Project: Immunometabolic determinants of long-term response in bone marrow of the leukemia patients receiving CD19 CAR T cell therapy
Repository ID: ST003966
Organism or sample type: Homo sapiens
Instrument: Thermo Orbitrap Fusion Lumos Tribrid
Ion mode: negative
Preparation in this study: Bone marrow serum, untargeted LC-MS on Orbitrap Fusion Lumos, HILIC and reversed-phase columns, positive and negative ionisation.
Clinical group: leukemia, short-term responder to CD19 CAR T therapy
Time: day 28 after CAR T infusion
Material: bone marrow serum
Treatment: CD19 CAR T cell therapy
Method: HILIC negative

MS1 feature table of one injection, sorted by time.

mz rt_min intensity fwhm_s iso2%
369.1274 0.41 9.7e4 45 -
195.1390 0.46 6.9e4 45 -
113.9942 0.48 1.5e5 4 -
94.9950 0.49 7.5e4 54 -
379.1563 0.53 8.0e4 44 -
220.1468 0.54 3.2e5 56 -
102.0097 0.54 2.0e5 18 -
113.9942 0.54 1.7e5 6 -
288.0128 0.54 1.5e5 54 -
284.0832 0.54 1.2e5 54 -
116.0099 0.55 7.2e4 50 -
138.0196 0.56 1.6e5 56 -
171.0663 0.57 8.7e4 53 -
158.9118 0.60 1.1e5 52 -
287.9755 0.62 1.0e5 44 -
104.0099 0.62 9.5e4 49 -
171.0275 0.63 8.6e4 46 -
85.0295 0.64 9.9e4 44 -
173.1183 0.65 7.4e4 52 -
103.0401 0.66 1.9e5 53 -
288.0088 0.70 2.0e5 54 -
158.9450 0.70 1.6e5 55 -
122.9757 0.70 8.9e4 55 -
243.9167 0.70 7.0e4 17 -
242.1762 0.71 1.0e6 58 -
498.9307 0.71 7.7e5 3 -
116.9322 0.71 2.2e5 55 -
265.0748 0.71 1.8e5 54 -
113.9941 0.71 1.4e5 5 -
186.1136 0.71 1.4e5 55 -
356.1716 0.71 1.2e5 46 -
311.1853 0.71 8.6e4 45 -
288.0185 0.71 7.3e4 44 -
398.9367 0.72 8.1e5 3 -
375.1791 0.72 2.7e5 49 -
228.1605 0.72 2.4e5 55 -
227.9732 0.72 1.9e5 56 -
171.0775 0.72 1.9e5 54 -
285.8879 0.72 1.7e5 51 -
166.0146 0.72 1.3e5 54 -
174.9340 0.72 1.1e5 54 -
116.9334 0.72 1.1e5 54 -
448.9339 0.72 9.9e4 2 -
378.1536 0.72 9.3e4 48 -
74.7370 0.72 7.7e4 2 -
270.2157 0.72 7.2e4 38 -
163.0764 0.73 5.4e5 55 -
291.0367 0.73 1.0e5 2 -
187.0976 0.73 9.9e4 55 -
309.0009 0.73 9.0e4 3 -
112.0153 0.73 3.9e5 55 -
253.0830 0.73 3.7e5 3 -
159.0663 0.73 7.8e4 54 -
474.9644 0.73 7.7e4 12 -
165.0921 0.73 7.4e4 2 -
299.2592 0.74 1.1e5 55 -
465.0400 0.75 5.7e5 2 -
280.9524 0.75 5.1e5 3 -
114.9340 0.75 5.1e5 47 -
481.2998 0.75 1.7e5 2 -
98.9490 0.75 1.3e5 7 -
432.0596 0.75 1.0e5 3 -
132.9234 0.75 7.9e4 51 -
495.3154 0.76 8.1e5 2 -
365.0336 0.76 8.1e5 2 -
489.2779 0.76 7.2e5 4 -
509.3309 0.76 6.8e5 2 -
224.9356 0.76 3.1e5 3 -
239.0673 0.76 2.8e5 3 -
283.1105 0.76 2.1e5 3 -
285.0766 0.76 1.6e5 3 -
222.9740 0.76 1.2e5 5 -
176.9515 0.76 1.1e5 3 -
279.9955 0.76 9.0e4 4 -
211.0247 0.77 3.9e5 3 -
231.0331 0.77 3.2e5 4 -
149.0608 0.77 2.9e5 5 -
160.9114 0.77 1.1e5 50 -
263.0051 0.77 1.0e5 4 -
452.1002 0.78 4.8e5 3 -
129.0157 0.78 4.5e5 3 -
261.0437 0.78 3.8e5 3 -
410.1640 0.78 2.8e5 4 -
179.0714 0.78 2.2e5 4 -
217.0175 0.78 2.0e5 3 -
437.0548 0.78 1.8e5 2 -
98.9558 0.78 1.8e5 4 -
206.1550 0.78 1.2e5 55 -
394.1329 0.78 1.1e5 2 -
95.9523 0.78 1.1e5 10 -
212.9108 0.78 8.9e4 52 -
290.9982 0.78 7.9e4 11 -
275.0054 0.78 6.8e4 4 -
368.9762 0.79 1.1e6 3 -
352.0573 0.79 1.0e6 3 -
278.9159 0.79 8.4e5 2 -
314.0317 0.79 7.1e5 2 -
412.9668 0.79 6.1e5 2 -
311.0572 0.79 3.4e5 2 -
406.1333 0.79 2.9e5 3 -
328.9795 0.79 2.5e5 2 -
287.0126 0.79 2.5e5 2 -
249.0225 0.79 2.4e5 2 -
280.9761 0.79 1.1e5 2 -
147.0814 0.79 9.7e4 3 -
259.0644 0.80 1.0e6 2 -
151.0400 0.80 9.1e5 4 -
245.0125 0.80 6.5e5 6 -
221.0092 0.80 2.9e5 2 -
125.0243 0.80 2.8e5 4 -
135.8948 0.80 1.2e5 15 -
249.0008 0.80 9.5e4 2 -
169.0870 0.80 7.6e4 53 -
257.1758 0.80 7.3e4 54 -
109.0295 0.81 1.1e6 6 -
320.0853 0.81 7.9e5 2 -
215.0382 0.81 5.7e5 2 -
182.9886 0.81 4.4e5 63 -
264.0006 0.81 2.8e5 2 -
271.0646 0.81 2.6e5 3 -
396.1477 0.81 1.9e5 3 -
178.9937 0.81 1.6e5 55 -
364.1029 0.81 1.6e5 2 -
256.9760 0.81 1.4e5 4 -
248.9603 0.81 9.1e4 54 -
287.0231 0.82 7.3e5 3 -
133.0658 0.82 6.2e5 2 -
179.8827 0.82 6.1e5 5 -
358.0580 0.82 5.6e5 2 -
298.1297 0.82 5.4e5 2 -
119.0502 0.82 4.9e5 3 -
378.1018 0.82 4.9e5 3 -
355.0835 0.82 4.9e5 2 -
373.0056 0.82 3.9e5 2 -
218.9791 0.82 2.9e5 3 -
193.1232 0.82 2.7e5 2 -
295.8387 0.82 2.7e5 2 -
223.0071 0.82 2.4e5 2 -
293.8407 0.82 1.8e5 2 -
192.1155 0.82 1.6e5 3 -
297.8366 0.82 1.5e5 2 -
135.0451 0.82 1.5e5 12 -
277.0028 0.82 1.2e5 3 -
333.0348 0.82 1.0e5 3 -
367.2286 0.82 9.6e4 2 -
105.9201 0.82 9.2e4 3 -
392.1175 0.82 8.4e4 2 -
165.0557 0.82 7.7e4 14 -
145.0506 0.82 7.0e4 54 -
180.8828 0.82 6.7e4 3 -
230.0129 0.83 8.2e5 3 -
321.2106 0.83 6.8e5 2 -
253.0177 0.83 4.8e5 3 -
240.9813 0.83 2.8e5 2 -
216.8537 0.83 2.5e5 20 -
295.9905 0.83 1.3e5 3 -
90.0277 0.83 1.2e5 51 -
122.0250 0.83 1.2e5 10 -
160.9433 0.83 1.0e5 52 -
131.0713 0.83 7.3e4 53 -
269.1396 0.83 6.9e4 3 -
134.8946 0.84 7.5e5 17 -
279.1634 0.84 4.2e5 3 -
523.3466 0.84 4.2e5 2 -
337.2055 0.84 3.2e5 3 -
194.9886 0.84 1.3e5 55 -
130.0873 0.84 7.2e4 9 -
309.1712 0.85 1.0e6 58 -
263.0231 0.85 8.5e5 2 -
107.0502 0.85 5.3e5 2 -
79.9573 0.85 5.1e5 6 -
93.0346 0.85 3.6e5 3 -
289.9991 0.85 3.2e5 56 -
212.0023 0.85 3.0e5 2 -
202.0179 0.85 3.0e5 2 -
136.8917 0.85 2.7e5 20 -
397.0237 0.85 1.8e5 2 -
114.9492 0.85 1.7e5 54 -
159.9427 0.85 1.6e5 48 -
228.9808 0.85 1.2e5 54 -
185.0819 0.85 9.3e4 54 -
158.9468 0.85 8.6e4 40 -
80.9651 0.85 8.0e4 3 -
238.9868 0.85 7.8e4 5 -
213.1133 0.85 7.4e4 20 -
157.0507 0.85 7.2e4 51 -
326.0012 0.86 1.1e6 2 -
493.3362 0.86 1.0e6 2 -
289.0752 0.86 6.6e5 2 -
264.0336 0.86 6.5e5 2 -
201.9575 0.86 4.1e5 55 -
424.1805 0.86 3.1e5 2 -
178.9479 0.86 2.9e5 2 -
261.0074 0.86 1.8e5 8 -
491.3204 0.86 1.3e5 2 -
319.2312 0.86 9.4e4 54 -
166.9937 0.86 9.1e4 54 -
149.0096 0.87 7.7e5 5 -
521.3309 0.87 7.6e5 2 -
135.0087 0.87 5.6e5 2 -
